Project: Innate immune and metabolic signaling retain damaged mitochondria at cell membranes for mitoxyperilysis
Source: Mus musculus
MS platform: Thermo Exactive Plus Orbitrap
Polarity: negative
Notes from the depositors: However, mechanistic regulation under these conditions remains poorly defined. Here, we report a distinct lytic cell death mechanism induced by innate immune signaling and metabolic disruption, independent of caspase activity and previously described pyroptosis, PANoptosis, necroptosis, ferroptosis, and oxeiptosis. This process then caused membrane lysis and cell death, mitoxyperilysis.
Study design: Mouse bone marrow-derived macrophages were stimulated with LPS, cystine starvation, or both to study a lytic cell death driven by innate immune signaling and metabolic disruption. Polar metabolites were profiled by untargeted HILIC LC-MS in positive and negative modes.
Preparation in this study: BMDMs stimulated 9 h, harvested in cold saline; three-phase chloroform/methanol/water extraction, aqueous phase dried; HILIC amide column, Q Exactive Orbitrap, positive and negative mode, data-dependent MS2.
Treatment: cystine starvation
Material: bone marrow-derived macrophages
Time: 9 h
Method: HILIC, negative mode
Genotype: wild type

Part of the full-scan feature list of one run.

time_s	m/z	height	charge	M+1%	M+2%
914	584.6356	4.4e6	-	-	-
914	526.6761	3.9e6	-	-	-
914	524.6791	3.0e6	-	-	-
914	470.7150	2.1e6	-	-	-
914	278.8293	1.8e6	-	-	-
914	588.6297	1.7e6	-	-	-
914	642.5953	1.6e6	1	22	78
914	818.4699	1.4e6	1	12	61
914	700.5550	1.3e6	1	36	89
916	292.8452	5.1e7	-	-	-
916	290.8482	3.9e7	-	-	-
916	294.8423	2.4e7	-	-	-
916	316.8898	2.4e7	-	-	-
916	314.8927	2.4e7	-	-	-
916	234.8866	1.5e7	-	-	-
916	232.8896	1.4e7	-	-	-
916	374.8485	1.2e7	-	-	-
916	372.8514	1.0e7	-	-	-
916	208.9309	8.9e6	1	4	28
916	174.9311	8.1e6	-	-	-
916	318.8868	6.5e6	-	-	-
916	376.8454	6.0e6	-	-	-
916	490.7653	5.4e6	-	-	-
916	432.8070	4.7e6	-	-	-
916	296.8392	4.6e6	-	-	-
916	176.9281	4.3e6	-	-	-
916	236.8836	3.6e6	-	-	-
916	434.8040	2.9e6	-	-	-
916	430.8100	2.5e6	-	-	-
916	488.7681	2.5e6	-	-	-
916	102.9568	2.5e6	-	-	-
916	378.8424	1.4e6	-	-	-
916	302.8739	1.4e6	-	-	-
918	116.9725	1.3e8	1	2	36
918	338.9373	3.3e7	1	5	63
918	420.9403	2.3e7	1	8	65
918	198.9756	1.9e7	1	3	28
918	256.9341	1.6e7	-	-	-
918	502.9429	1.1e7	-	-	-
918	258.9310	1.0e7	-	-	-
918	232.9753	8.4e6	-	-	-
918	584.9467	8.2e6	-	-	-
918	396.8959	7.9e6	-	-	-
918	504.9399	7.9e6	-	-	-
918	398.8929	7.6e6	-	-	-
918	478.8986	4.2e6	-	-	-
918	230.0467	2.8e6	-	-	-
918	342.9313	2.8e6	-	-	-
918	348.9661	2.5e6	-	-	-
918	400.8898	2.4e6	-	-	-
918	424.9343	2.0e6	-	-	-
918	206.0023	1.5e6	-	-	-
918	260.9280	1.4e6	-	-	-
918	266.9627	1.4e6	-	-	-
920	362.9818	5.5e7	1	7	31
920	280.9785	4.3e7	1	6	29
920	444.9847	3.8e7	1	9	30
920	526.9872	2.6e7	1	13	29
920	608.9909	1.7e7	-	-	-
920	127.0013	6.8e6	-	-	-
920	132.8679	5.4e6	-	-	-
920	373.0105	3.5e6	-	-	-
920	291.0072	3.3e6	1	6	-
920	215.0328	2.0e6	-	-	-
920	89.0243	2.0e6	-	-	-
920	134.8661	1.5e6	-	-	-
920	454.9400	1.5e6	-	-	-
920	830.9584	1.4e6	1	32	92
920	148.0438	1.3e6	-	-	-
920	136.8632	1.3e6	-	-	-
923	690.9966	1.2e7	1	18	28
923	123.9021	5.5e6	-	-	-
923	610.9891	4.7e6	1	18	4
923	125.9003	2.8e6	-	-	-
923	134.8650	2.8e6	-	-	-
923	125.8991	1.7e6	-	-	-
927	478.9842	4.9e6	1	14	15
927	773.0005	4.7e6	1	22	29
927	855.0043	3.4e6	1	30	31
927	455.0133	2.7e6	-	-	-
927	609.9959	2.4e6	-	-	-
927	60.0166	1.6e6	-	-	-
932	217.1193	4.4e6	-	-	-
932	187.1088	3.7e6	-	-	-
932	299.1224	2.4e6	-	-	-
932	269.1116	1.5e6	-	-	-
934	444.0838	9.8e6	1	13	2
934	608.0901	5.3e6	1	19	5
934	690.0956	4.4e6	1	20	-
934	174.0303	3.1e6	-	-	-
934	772.0998	3.0e6	1	24	5
934	854.1038	1.2e6	1	25	-
936	198.0748	4.2e7	1	6	1
936	116.0717	3.0e7	1	5	-
936	362.0809	1.1e7	1	9	-
936	526.0863	7.4e6	1	17	-
936	280.0777	6.2e6	1	8	-
936	262.0694	5.1e6	1	8	11
936	201.1244	1.5e6	-	-	-
936	366.0546	1.4e6	1	21	-
